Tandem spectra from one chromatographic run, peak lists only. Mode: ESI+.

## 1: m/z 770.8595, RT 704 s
"ProductMz","height"
"146.9841","11"
"158.9646","12"
"164.0123","11"
"184.0772","13"
"226.9529","100"
"294.9398","21"
"315.0235","7"
"362.9282","47"
"411.2507","9"
"413.2712","8"
"427.2608","8"
"430.9193","61"
"431.9247","11"
"498.9067","11"
"564.5491","8"
"709.5237","18"
"710.5211","11"
"768.5919","14"

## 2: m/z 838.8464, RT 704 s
"ProductMz","height"
"117.0953","8"
"158.9692","9"
"174.9457","11"
"209.0606","8"
"226.9541","76"
"227.9546","8"
"294.9425","11"
"310.1432","8"
"336.9430","8"
"362.9339","30"
"417.9289","8"
"430.9204","100"
"498.9084","25"
"634.8832","14"
"705.5142","8"
"768.5942","14"
"769.6080","11"
"775.5370","9"

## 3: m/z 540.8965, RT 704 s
"ProductMz","height"
"55.9104","20"
"113.0244","28"
"132.9654","23"
"132.9929","21"
"135.0039","44"
"158.9696","50"
"197.9774","21"
"200.9559","100"
"226.9576","20"
"255.2690","21"
"265.9609","20"
"270.9771","41"
"289.1250","26"
"304.9707","19"
"337.0745","19"
"339.1604","24"
"538.6002","35"
"539.3028","28"

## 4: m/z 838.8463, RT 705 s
"ProductMz","height"
"158.9651","14"
"173.0805","8"
"224.1160","7"
"226.9541","49"
"227.9669","8"
"294.9455","15"
"362.9311","50"
"363.9355","7"
"364.9330","8"
"430.9196","100"
"432.9029","10"
"498.9070","21"
"566.8998","11"
"634.8862","8"
"768.5884","11"
"768.6013","13"
"835.4947","8"
"836.5895","11"

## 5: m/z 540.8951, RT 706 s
"ProductMz","height"
"125.0946","21"
"129.9847","39"
"135.0038","61"
"197.9690","24"
"198.9587","24"
"200.9560","100"
"202.9592","22"
"202.9904","24"
"211.0364","20"
"226.9522","39"
"252.2635","23"
"254.2874","20"
"265.9684","34"
"269.9288","20"
"335.1116","20"
"467.0030","19"
"533.7111","27"
"538.5889","20"

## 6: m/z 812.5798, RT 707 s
"ProductMz","height"
"135.1037","11"
"150.1289","100"
"151.1300","19"
"158.9680","11"
"184.0736","23"
"200.9628","14"
"207.9964","16"
"226.9535","21"
"265.9674","33"
"270.9809","14"
"336.9245","28"
"337.2865","11"
"362.9355","9"
"430.9178","13"
"473.9053","11"
"750.5306","11"
"751.5222","15"
"810.6132","17"

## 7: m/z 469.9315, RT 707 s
"ProductMz","height"
"90.9785","47"
"116.0553","43"
"129.9884","42"
"136.0026","33"
"158.9680","100"
"172.1116","43"
"189.0850","39"
"197.9802","60"
"200.9546","28"
"266.9843","33"
"335.1808","34"
"337.1768","32"
"381.4215","36"
"409.2111","26"
"423.2143","28"
"425.3542","31"
"437.1784","26"
"467.5622","35"

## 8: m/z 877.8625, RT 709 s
"ProductMz","height"
"158.9672","40"
"183.0988","30"
"216.9228","28"
"226.9539","100"
"336.9281","26"
"354.1931","25"
"401.9458","50"
"430.9168","47"
"472.9006","51"
"538.9100","30"
"540.8967","35"
"566.9254","34"
"647.5609","33"
"656.3724","32"
"745.4080","26"
"808.5926","43"
"809.6019","48"
"811.5755","30"

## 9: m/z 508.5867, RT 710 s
"ProductMz","height"
"90.9807","7"
"200.9596","5"
"252.9246","5"
"270.9892","5"
"276.7165","5"
"292.2502","6"
"303.0102","5"
"329.1597","4"
"338.8600","4"
"352.3937","5"
"366.9089","5"
"428.2652","6"
"449.2871","5"
"505.3262","6"
"506.3065","5"
"506.3558","5"
"506.5797","8"
"508.5851","100"

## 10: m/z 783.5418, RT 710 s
"ProductMz","height"
"184.0756","49"
"195.0119","12"
"203.0244","13"
"226.9522","16"
"226.9749","14"
"271.0023","15"
"307.9774","16"
"337.9410","14"
"354.8826","14"
"362.9287","13"
"363.2849","16"
"378.9238","12"
"597.4881","12"
"647.5571","100"
"648.5674","62"
"649.5631","13"
"713.0565","15"
"750.6443","12"

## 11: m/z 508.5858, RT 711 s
"ProductMz","height"
"129.9874","9"
"132.9883","7"
"218.9559","9"
"227.1953","11"
"252.9183","8"
"270.3180","8"
"282.3196","9"
"305.2105","12"
"310.9182","8"
"312.8724","9"
"321.1927","10"
"379.1976","8"
"382.2965","8"
"389.8986","7"
"406.9557","11"
"441.2952","8"
"490.5294","9"
"508.5868","100"

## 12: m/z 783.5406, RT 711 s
"ProductMz","height"
"122.0966","32"
"159.9708","18"
"184.0721","68"
"216.9199","36"
"226.9608","28"
"249.1627","19"
"265.9674","21"
"325.0599","18"
"337.9337","21"
"378.9180","51"
"405.9165","25"
"444.9568","29"
"471.8453","18"
"496.5690","21"
"647.5643","100"
"648.5637","60"
"649.5653","26"
"780.5592","23"

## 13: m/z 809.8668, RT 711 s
"ProductMz","height"
"135.1048","22"
"150.1287","100"
"151.1331","21"
"158.9628","21"
"164.9936","15"
"184.0720","31"
"200.9568","22"
"226.9523","37"
"265.9715","21"
"270.9827","17"
"301.1423","16"
"404.9187","14"
"430.9258","21"
"465.3658","15"
"467.8807","14"
"744.5823","14"
"750.5194","20"
"751.5091","16"

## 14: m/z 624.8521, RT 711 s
"ProductMz","height"
"129.9896","38"
"176.0636","34"
"179.0726","46"
"207.1313","35"
"226.9541","100"
"226.9794","58"
"227.9639","40"
"236.0942","37"
"243.0279","42"
"267.1956","36"
"282.3226","38"
"283.3304","34"
"287.0813","39"
"329.1525","36"
"366.9356","37"
"540.0148","64"
"592.8465","38"
"608.9110","34"

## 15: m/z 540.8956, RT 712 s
"ProductMz","height"
"113.0604","20"
"134.0300","24"
"135.0034","100"
"151.1473","22"
"200.9537","71"
"214.2578","21"
"215.9917","20"
"220.1296","21"
"226.9475","23"
"243.9347","21"
"251.1237","25"
"265.9674","19"
"268.9468","23"
"282.3163","22"
"352.1808","19"
"483.5328","20"
"514.8959","23"
"538.6005","23"

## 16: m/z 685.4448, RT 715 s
"ProductMz","height"
"217.0870","12"
"226.9540","20"
"236.8961","15"
"329.2436","13"
"335.2573","13"
"428.4176","13"
"430.9217","14"
"451.2170","17"
"484.8861","12"
"615.5037","30"
"616.2040","13"
"617.4998","12"
"619.5287","31"
"620.5314","24"
"624.8718","17"
"683.4166","13"
"683.5712","12"
"685.4457","100"

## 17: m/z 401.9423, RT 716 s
"ProductMz","height"
"129.9873","100"
"131.9758","14"
"150.1336","9"
"158.9703","29"
"179.9882","14"
"183.9724","40"
"244.0871","27"
"283.2567","28"
"284.2591","25"
"334.2778","22"
"380.9280","24"
"386.1547","19"

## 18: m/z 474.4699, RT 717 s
"ProductMz","height"
"134.0185","31"
"135.0050","100"
"136.0072","37"
"173.1210","20"
"188.1502","31"
"200.9542","49"
"226.9544","38"
"261.1404","30"
"264.1270","17"
"270.9728","30"
"337.0782","31"
"402.8589","33"
"403.3144","16"
"425.3378","28"
"459.3234","18"
"472.3512","27"
"474.4742","51"

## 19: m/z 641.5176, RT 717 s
"ProductMz","height"
"189.1425","30"
"216.9264","34"
"226.9552","83"
"228.9536","30"
"242.9224","26"
"253.1114","39"
"265.9686","30"
"268.2996","34"
"283.2668","30"
"300.9041","27"
"306.1256","29"
"320.8646","28"
"320.9716","24"
"388.9482","24"
"567.4231","25"
"567.8735","32"
"585.3208","26"
"641.5248","100"

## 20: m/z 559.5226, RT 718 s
"ProductMz","height"
"150.1288","7"
"153.0126","7"
"158.9651","13"
"176.9785","7"
"200.9549","12"
"206.0672","6"
"221.1169","8"
"226.9531","15"
"230.9363","6"
"238.1352","7"
"294.9407","6"
"298.9230","8"
"330.8915","6"
"390.8541","6"
"397.0836","6"
"439.1906","7"
"515.2527","6"
"559.5261","100"

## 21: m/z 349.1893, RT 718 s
"ProductMz","height"
"254.0748","16"
"291.1285","10"
"303.1522","18"
"318.2106","25"
"347.2643","16"
"349.1857","100"

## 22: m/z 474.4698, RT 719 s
"ProductMz","height"
"132.9837","35"
"135.0033","95"
"150.1336","30"
"172.1143","39"
"200.9552","100"
"202.9961","37"
"226.9624","46"
"243.9440","32"
"270.9755","31"
"284.1283","43"
"293.1388","32"
"303.8144","28"
"347.2681","28"
"366.8365","29"
"371.1718","34"
"420.8675","35"
"433.2963","39"
"471.3223","30"

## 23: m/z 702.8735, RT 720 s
"ProductMz","height"
"158.9645","20"
"159.9657","4"
"184.0775","6"
"200.9552","10"
"226.9551","100"
"227.9590","7"
"228.9692","5"
"255.9436","4"
"294.9423","13"
"313.2809","7"
"362.9317","32"
"383.8858","5"
"430.9176","9"
"442.8770","4"
"472.9007","4"
"516.1024","5"
"563.5234","6"
"671.4690","4"

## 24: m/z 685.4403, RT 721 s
"ProductMz","height"
"135.0029","18"
"136.1140","18"
"158.9680","18"
"208.8937","14"
"226.9543","40"
"272.9815","14"
"276.9350","14"
"279.9870","14"
"352.1846","19"
"362.9398","14"
"376.9879","14"
"434.8928","14"
"468.9834","17"
"475.2971","16"
"528.8807","16"
"619.5325","20"
"649.4585","17"
"685.4451","100"

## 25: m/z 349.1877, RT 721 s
"ProductMz","height"
"142.9523","5"
"201.1741","21"
"262.2544","20"
"306.1953","15"
"349.1837","100"

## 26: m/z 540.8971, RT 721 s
"ProductMz","height"
"129.9886","58"
"135.0048","99"
"158.9640","65"
"195.1064","34"
"200.9545","100"
"203.9641","26"
"226.9571","65"
"239.0882","24"
"254.2874","28"
"265.9672","30"
"271.0908","23"
"277.1470","22"
"282.3024","25"
"283.2873","25"
"299.1391","29"
"299.3078","22"
"300.3071","24"
"311.1850","23"

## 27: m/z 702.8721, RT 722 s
"ProductMz","height"
"123.0462","4"
"158.9669","19"
"184.0737","3"
"226.9543","100"
"227.9572","6"
"228.9616","5"
"294.9404","19"
"313.2845","4"
"339.2934","4"
"362.9303","29"
"378.9070","3"
"395.2060","4"
"425.1326","3"
"430.9195","12"
"447.9003","3"
"498.9311","3"
"503.8822","3"
"524.8744","3"

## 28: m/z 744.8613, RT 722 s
"ProductMz","height"
"107.9642","25"
"135.0041","35"
"146.9827","26"
"158.9655","35"
"184.0751","100"
"185.0754","22"
"200.9530","71"
"225.2586","23"
"226.9504","24"
"270.9808","46"
"294.9373","23"
"336.9342","56"
"362.9224","30"
"472.9085","49"
"537.5546","25"
"683.5059","23"
"684.5096","30"
"742.6052","40"

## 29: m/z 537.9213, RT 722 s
"ProductMz","height"
"129.9868","100"
"132.9883","34"
"140.9605","31"
"158.9630","30"
"176.9758","38"
"197.9729","46"
"200.9545","66"
"221.9700","41"
"226.9553","57"
"237.1136","36"
"265.9700","50"
"282.2821","43"
"282.3310","35"
"299.3039","51"
"382.9038","31"
"403.2424","38"
"417.3066","38"
"492.5503","42"

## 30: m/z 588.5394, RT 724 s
"ProductMz","height"
"107.9662","8"
"137.1073","11"
"191.0248","10"
"197.9774","8"
"200.9511","10"
"226.9519","15"
"258.9164","9"
"265.9662","8"
"298.9152","9"
"300.7522","8"
"301.2079","9"
"381.1728","9"
"387.1800","8"
"395.1862","10"
"434.8928","8"
"513.2894","8"
"545.2070","8"
"588.5383","100"

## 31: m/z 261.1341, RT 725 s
"ProductMz","height"
"248.1317","40"
"261.1308","100"

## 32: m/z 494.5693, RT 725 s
"ProductMz","height"
"123.0396","8"
"158.9685","8"
"183.0665","7"
"195.1036","9"
"216.9404","7"
"218.9235","12"
"230.9333","7"
"240.2714","9"
"242.2839","7"
"248.8958","9"
"270.2722","7"
"271.1203","9"
"295.1526","7"
"357.1620","7"
"357.2372","8"
"361.1637","7"
"447.2182","8"
"494.5708","100"

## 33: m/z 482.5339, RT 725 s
"ProductMz","height"
"90.9807","11"
"158.9655","13"
"162.9574","11"
"230.2543","13"
"230.9275","11"
"254.2864","24"
"255.2902","13"
"258.2804","12"
"268.2979","13"
"283.3137","13"
"344.2409","17"
"349.2067","13"
"362.8677","11"
"420.8471","15"
"436.4921","12"
"464.5219","13"
"480.5158","12"
"482.5363","100"

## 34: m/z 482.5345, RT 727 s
"ProductMz","height"
"162.9447","11"
"163.9395","13"
"174.1332","10"
"226.9464","11"
"254.2913","22"
"255.2976","9"
"258.2874","19"
"259.2848","11"
"286.3131","9"
"295.1116","9"
"298.9154","13"
"362.1516","14"
"413.2752","12"
"462.8191","10"
"464.5266","25"
"465.5161","10"
"479.4497","10"
"482.5341","100"

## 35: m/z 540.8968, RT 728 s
"ProductMz","height"
"123.0639","30"
"129.9885","50"
"135.0059","24"
"150.1239","27"
"158.9659","39"
"197.0823","24"
"197.9811","25"
"200.9529","100"
"200.9906","26"
"202.9876","25"
"226.9557","32"
"270.1479","28"
"271.2973","24"
"282.3397","24"
"366.9165","28"
"398.8901","33"
"492.5547","26"
"504.8476","36"

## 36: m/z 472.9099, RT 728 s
"ProductMz","height"
"90.9769","46"
"122.0328","44"
"129.9898","36"
"135.0020","100"
"158.9630","33"
"164.9425","31"
"172.1195","34"
"195.0952","54"
"197.0142","34"
"200.9519","27"
"243.9409","36"
"313.1577","33"
"330.8843","31"
"380.8581","33"
"418.3928","31"
"471.2662","37"
"471.3353","63"
"471.3742","52"

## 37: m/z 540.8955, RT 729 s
"ProductMz","height"
"129.9894","18"
"132.9883","30"
"135.0012","47"
"158.9658","29"
"175.9606","13"
"197.9807","21"
"200.9543","100"
"221.9789","15"
"226.2573","15"
"226.9547","23"
"254.2938","13"
"256.2653","14"
"265.9576","14"
"282.3263","14"
"285.0146","14"
"310.9358","15"
"538.4943","18"
"538.5837","18"

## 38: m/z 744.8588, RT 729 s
"ProductMz","height"
"184.0726","41"
"200.9561","28"
"226.9523","92"
"243.0776","27"
"336.9298","66"
"362.9326","46"
"402.9388","30"
"404.9205","48"
"407.9761","27"
"430.9189","66"
"469.9293","32"
"472.9047","100"
"473.9086","35"
"474.9523","32"
"540.8950","44"
"540.9355","35"
"608.8871","37"
"742.5755","44"

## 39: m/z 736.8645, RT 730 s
"ProductMz","height"
"158.9648","37"
"211.1347","20"
"226.9537","100"
"242.9349","18"
"261.1340","21"
"291.9916","18"
"362.9352","32"
"381.3008","20"
"420.8937","19"
"430.9181","18"
"474.9457","19"
"530.9423","19"
"566.8885","34"
"608.3807","19"
"627.7955","24"
"647.2114","18"
"667.5347","20"
"668.5533","20"

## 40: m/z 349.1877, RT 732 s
"ProductMz","height"
"74.9784","3"
"121.1002","21"
"146.9658","28"
"181.0873","26"
"211.2041","25"
"225.0525","17"
"230.0601","26"
"240.1018","19"
"303.1453","17"
"307.2898","23"
"336.1799","27"
"347.2162","6"
"349.1863","100"

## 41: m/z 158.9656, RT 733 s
"ProductMz","height"
"120.0469","26"
"131.0583","19"
"145.0731","100"
"146.0859","70"
"156.0905","36"

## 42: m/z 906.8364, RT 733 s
"ProductMz","height"
"150.1409","16"
"226.9531","50"
"227.2403","20"
"362.9293","69"
"363.9362","23"
"430.9177","100"
"431.9117","18"
"491.9321","14"
"494.9250","19"
"498.9081","86"
"500.9044","16"
"566.8921","43"
"634.8829","40"
"702.8598","22"
"769.6197","16"
"770.6052","14"
"813.8134","15"
"844.7256","14"

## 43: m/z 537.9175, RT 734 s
"ProductMz","height"
"123.1191","14"
"129.9888","29"
"158.9653","30"
"172.1325","16"
"197.9750","44"
"200.9537","100"
"226.9531","24"
"237.1075","16"
"242.9442","16"
"252.2730","17"
"265.9644","26"
"266.9615","16"
"284.3497","14"
"291.2372","15"
"298.9159","14"
"301.2252","15"
"357.2297","14"
"518.5558","15"

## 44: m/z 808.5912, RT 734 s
"ProductMz","height"
"123.9331","20"
"150.1277","65"
"158.9669","48"
"183.0934","20"
"200.9527","36"
"221.9700","21"
"226.9532","100"
"265.9633","26"
"336.9178","30"
"362.9344","40"
"401.9465","26"
"430.9117","45"
"443.9205","21"
"461.1892","23"
"584.8683","21"
"747.4742","22"
"747.5178","21"
"808.5897","43"

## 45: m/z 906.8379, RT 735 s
"ProductMz","height"
"158.9651","15"
"226.9545","100"
"265.9682","18"
"269.9615","12"
"362.9310","35"
"363.9376","11"
"365.9412","11"
"430.9180","88"
"431.9256","24"
"472.9440","12"
"498.9019","39"
"499.9096","22"
"566.9021","41"
"568.9221","12"
"634.8832","21"
"702.8649","17"
"709.5374","17"
"789.8294","11"

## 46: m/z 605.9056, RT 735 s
"ProductMz","height"
"129.9877","13"
"137.0630","13"
"150.1288","15"
"158.9663","31"
"174.9404","15"
"184.9915","18"
"193.0961","20"
"200.9542","100"
"226.9511","36"
"238.1076","15"
"265.9637","30"
"282.3137","53"
"303.1522","18"
"336.9302","32"
"378.9186","26"
"427.2938","17"
"434.9011","16"
"522.5925","14"

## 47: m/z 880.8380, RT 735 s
"ProductMz","height"
"217.1058","31"
"226.9501","100"
"265.9622","26"
"336.9234","37"
"404.9198","42"
"410.8916","25"
"430.9237","38"
"430.9630","25"
"469.9272","34"
"472.9032","62"
"474.9484","27"
"537.9310","29"
"540.9039","46"
"559.9339","26"
"608.8828","35"
"698.8430","27"
"744.4955","25"
"846.6298","25"

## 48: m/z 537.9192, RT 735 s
"ProductMz","height"
"107.9683","26"
"129.9891","67"
"169.0471","20"
"197.9777","32"
"200.9551","100"
"214.2374","21"
"221.9760","30"
"226.9564","50"
"230.9303","21"
"265.9666","48"
"266.9680","19"
"276.9317","21"
"284.2961","23"
"284.3195","18"
"483.1522","22"
"534.4379","21"
"535.3246","20"
"535.7960","27"

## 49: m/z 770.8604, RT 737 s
"ProductMz","height"
"129.9877","7"
"158.9656","9"
"164.0134","6"
"184.0753","16"
"195.0047","6"
"226.9537","100"
"227.9584","10"
"228.9632","13"
"239.9630","7"
"265.9674","7"
"294.9384","16"
"362.9294","51"
"383.9131","7"
"430.9209","39"
"498.9037","11"
"585.5038","10"
"709.5152","11"
"710.5320","9"

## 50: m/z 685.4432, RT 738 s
"ProductMz","height"
"136.1117","35"
"151.1278","35"
"158.9655","31"
"174.9457","32"
"216.9243","33"
"226.9496","37"
"236.9666","33"
"267.1176","30"
"294.9441","36"
"336.9320","53"
"347.0085","32"
"362.9302","37"
"404.9321","31"
"425.1326","33"
"434.9052","49"
"619.5482","31"
"640.8023","30"
"685.4410","100"

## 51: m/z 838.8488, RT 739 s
"ProductMz","height"
"136.0072","10"
"158.9654","15"
"226.9543","55"
"265.9634","11"
"294.9425","20"
"330.2185","9"
"362.9279","100"
"430.9192","97"
"431.9249","19"
"498.9031","30"
"566.8939","11"
"567.9020","11"
"574.3036","8"
"634.8829","11"
"636.8436","9"
"767.4774","8"
"769.5983","12"
"837.2248","11"

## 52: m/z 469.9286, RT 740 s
"ProductMz","height"
"106.9533","61"
"129.9868","93"
"135.0573","41"
"137.0560","43"
"149.0164","39"
"151.9706","37"
"158.9669","100"
"197.9771","48"
"198.9952","42"
"200.9532","71"
"200.9822","37"
"209.0779","44"
"239.9661","41"
"262.9930","61"
"265.9641","33"
"307.2061","49"
"335.2245","43"
"398.8742","43"

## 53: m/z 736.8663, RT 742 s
"ProductMz","height"
"135.0018","25"
"158.9625","48"
"164.0313","28"
"226.9539","100"
"242.9256","25"
"268.9553","26"
"270.9899","32"
"316.2009","25"
"326.8925","26"
"362.9253","36"
"381.3045","41"
"430.9137","37"
"566.8987","27"
"567.8925","28"
"633.3729","26"
"644.8391","25"
"667.5298","50"
"733.5451","28"

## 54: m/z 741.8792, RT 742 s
"ProductMz","height"
"64.0773","22"
"145.9999","23"
"164.0134","25"
"184.0736","54"
"200.9563","50"
"226.9530","100"
"243.9358","26"
"265.9661","54"
"268.9618","26"
"270.9827","23"
"298.9291","25"
"329.2536","25"
"333.9595","22"
"336.9301","43"
"401.9409","54"
"404.9135","95"
"650.8671","23"
"683.5181","72"

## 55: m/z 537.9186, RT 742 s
"ProductMz","height"
"129.9901","100"
"158.9644","41"
"197.9762","18"
"200.9541","51"
"222.9793","16"
"240.2714","20"
"251.0827","16"
"254.2836","33"
"256.2589","18"
"256.7402","15"
"259.1150","16"
"265.9747","25"
"268.3062","17"
"281.1371","16"
"298.9119","17"
"410.8351","18"
"535.3378","16"
"536.3247","18"

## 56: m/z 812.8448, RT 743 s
"ProductMz","height"
"150.1286","100"
"151.1314","22"
"167.0940","9"
"184.0764","17"
"226.9529","34"
"336.9337","13"
"362.9274","13"
"404.9395","14"
"469.9258","25"
"472.9091","15"
"474.9487","10"
"540.9132","10"
"605.9225","12"
"621.3992","9"
"634.9415","9"
"676.8674","15"
"768.3597","10"
"810.6036","10"

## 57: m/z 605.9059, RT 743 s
"ProductMz","height"
"135.0504","17"
"142.1562","18"
"166.0614","25"
"174.9404","19"
"197.9741","17"
"198.9783","18"
"200.8524","16"
"200.9530","100"
"226.9539","100"
"227.9489","17"
"257.1581","26"
"265.9682","27"
"266.9733","34"
"268.2996","17"
"309.1381","19"
"378.9225","21"
"439.2782","18"
"603.4249","27"

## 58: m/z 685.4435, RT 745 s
"ProductMz","height"
"219.0914","19"
"226.9576","35"
"242.9256","15"
"270.9762","38"
"298.9268","18"
"310.9218","19"
"343.0124","16"
"411.1806","17"
"429.0893","17"
"434.9029","16"
"527.8697","16"
"544.4916","17"
"549.9432","16"
"574.8523","16"
"602.8317","16"
"682.4622","19"
"683.3704","18"
"685.4406","100"

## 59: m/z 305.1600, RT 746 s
"ProductMz","height"
"91.0524","40"
"133.0778","59"
"212.2408","100"
"221.0844","34"
"262.1448","43"
"289.1454","29"

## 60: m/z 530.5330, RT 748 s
"ProductMz","height"
"135.0018","42"
"137.0584","50"
"158.9614","53"
"159.0408","51"
"168.0781","53"
"192.9275","46"
"196.0750","51"
"200.9508","55"
"226.9544","85"
"270.9761","43"
"279.1618","41"
"292.9378","41"
"306.1709","47"
"309.9960","44"
"326.0905","43"
"399.2599","50"
"412.2725","59"
"530.5335","100"

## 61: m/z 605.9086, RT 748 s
"ProductMz","height"
"129.9897","20"
"158.9640","25"
"162.9396","20"
"199.0036","25"
"200.9524","100"
"201.1769","29"
"203.0755","20"
"226.9550","59"
"259.0605","29"
"263.0962","19"
"265.9694","48"
"268.9610","22"
"269.7980","22"
"282.3118","30"
"297.9424","22"
"378.8876","19"
"430.8928","20"
"549.3507","31"

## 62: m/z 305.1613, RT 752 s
"ProductMz","height"
"212.2398","54"
"213.2336","28"
"258.1388","21"
"268.1562","9"
"303.2111","26"
"305.1637","100"

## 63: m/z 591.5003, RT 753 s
"ProductMz","height"
"129.9851","21"
"135.0041","26"
"151.1376","30"
"158.9669","24"
"226.9560","19"
"240.9567","26"
"243.9409","22"
"270.9865","28"
"321.0429","26"
"389.2505","19"
"438.2027","19"
"453.2443","21"
"476.2825","19"
"478.9225","23"
"530.3922","20"
"589.4560","26"
"589.5707","21"
"591.5009","100"

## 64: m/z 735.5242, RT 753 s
"ProductMz","height"
"158.9661","45"
"183.0988","31"
"226.2334","34"
"226.9547","38"
"265.9659","23"
"313.0344","34"
"336.9338","23"
"337.9337","26"
"430.9193","46"
"464.2030","34"
"465.2198","27"
"479.3015","27"
"667.5390","100"
"668.5318","38"
"669.5432","27"
"670.6442","24"
"695.3644","24"
"718.7383","29"

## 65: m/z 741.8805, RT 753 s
"ProductMz","height"
"132.9860","34"
"158.9655","72"
"200.9527","51"
"226.9575","83"
"230.2564","36"
"265.9633","100"
"268.9553","40"
"270.9860","63"
"331.1269","36"
"336.9304","65"
"362.9436","48"
"401.9686","42"
"404.9201","49"
"430.9300","39"
"537.5064","38"
"626.8983","42"
"671.6381","38"
"683.5110","52"

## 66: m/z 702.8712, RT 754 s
"ProductMz","height"
"129.9919","4"
"158.9677","18"
"180.1138","4"
"184.0786","5"
"216.9404","4"
"226.9546","100"
"227.9583","5"
"228.9566","4"
"270.9892","4"
"294.9465","11"
"296.9470","4"
"339.2961","9"
"362.9314","24"
"430.9186","13"
"431.9219","5"
"522.8246","4"
"570.8965","4"
"699.2850","4"

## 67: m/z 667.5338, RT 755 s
"ProductMz","height"
"158.9638","46"
"203.1833","21"
"226.9525","71"
"228.9572","21"
"260.9571","24"
"269.1022","27"
"279.1651","20"
"283.2678","38"
"294.9481","25"
"309.9084","20"
"311.3018","27"
"327.2295","34"
"362.9277","48"
"383.2632","21"
"567.9143","26"
"598.3835","24"
"664.4019","23"
"667.5312","100"

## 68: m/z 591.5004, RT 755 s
"ProductMz","height"
"135.0018","15"
"139.0178","16"
"150.1288","17"
"226.9517","29"
"249.9298","15"
"266.9615","22"
"298.9188","16"
"299.1356","15"
"317.8983","17"
"335.2610","19"
"362.9384","17"
"434.8952","15"
"453.2570","17"
"497.8382","20"
"501.3568","17"
"588.5407","23"
"589.4550","16"
"591.5003","100"

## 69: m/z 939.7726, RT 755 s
"ProductMz","height"
"150.1239","23"
"158.9669","28"
"226.9538","100"
"294.9404","18"
"349.1918","17"
"362.9241","31"
"365.9222","17"
"430.9202","31"
"431.2523","27"
"485.9472","19"
"488.8835","22"
"518.7914","17"
"594.8447","19"
"608.9160","17"
"641.5734","18"
"838.8245","26"
"852.7617","18"
"939.7776","98"

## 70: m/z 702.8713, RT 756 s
"ProductMz","height"
"90.9750","4"
"135.0041","3"
"158.9663","9"
"184.0731","4"
"226.9535","100"
"227.9537","8"
"270.9827","4"
"294.9423","16"
"298.9188","3"
"337.2755","4"
"339.2898","6"
"362.9313","24"
"363.0118","4"
"430.9236","10"
"498.9149","4"
"499.8916","3"
"515.9034","3"
"700.4012","4"

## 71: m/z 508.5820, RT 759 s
"ProductMz","height"
"97.1018","85"
"103.9551","94"
"197.0851","88"
"226.2663","86"
"238.9836","75"
"256.2653","97"
"256.2967","86"
"258.2827","78"
"279.1718","91"
"315.1613","75"
"354.3804","72"
"371.1641","80"
"371.2561","71"
"375.2125","78"
"412.8344","77"
"452.4861","100"
"466.5085","95"
"506.5080","71"

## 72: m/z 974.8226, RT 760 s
"ProductMz","height"
"158.9755","21"
"226.9516","63"
"242.9442","22"
"282.2862","21"
"401.9366","20"
"430.9236","100"
"447.9045","25"
"498.9072","55"
"515.8854","21"
"566.9011","37"
"630.6205","79"
"631.6362","53"
"634.8929","26"
"702.8636","25"
"731.8159","22"
"772.5337","26"
"954.7467","23"
"955.7340","24"

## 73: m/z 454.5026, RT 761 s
"ProductMz","height"
"107.9807","14"
"198.2220","11"
"206.9223","9"
"226.2535","19"
"230.2458","14"
"254.2870","14"
"258.2752","15"
"268.2996","11"
"282.3163","13"
"301.1389","13"
"320.1449","14"
"322.1350","9"
"385.1776","12"
"387.1526","15"
"411.2185","19"
"436.4915","26"
"437.4823","10"
"454.5016","100"

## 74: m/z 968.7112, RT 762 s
"ProductMz","height"
"158.9630","27"
"226.9518","67"
"265.9706","25"
"420.8858","27"
"430.9334","29"
"488.8574","26"
"491.8789","25"
"498.9400","29"
"530.8735","33"
"560.8997","24"
"630.6241","100"
"634.8817","26"
"693.8381","30"
"699.3166","28"
"836.5696","27"
"954.7279","32"
"965.8312","28"
"968.7210","76"

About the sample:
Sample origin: Homo sapiens
MS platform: maXis
Extract: ethyl acetate then methanol
Material: sputum
Clinical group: cystic fibrosis
Method: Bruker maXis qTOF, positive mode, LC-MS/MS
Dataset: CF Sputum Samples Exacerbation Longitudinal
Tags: cystic fibrosis, sputum
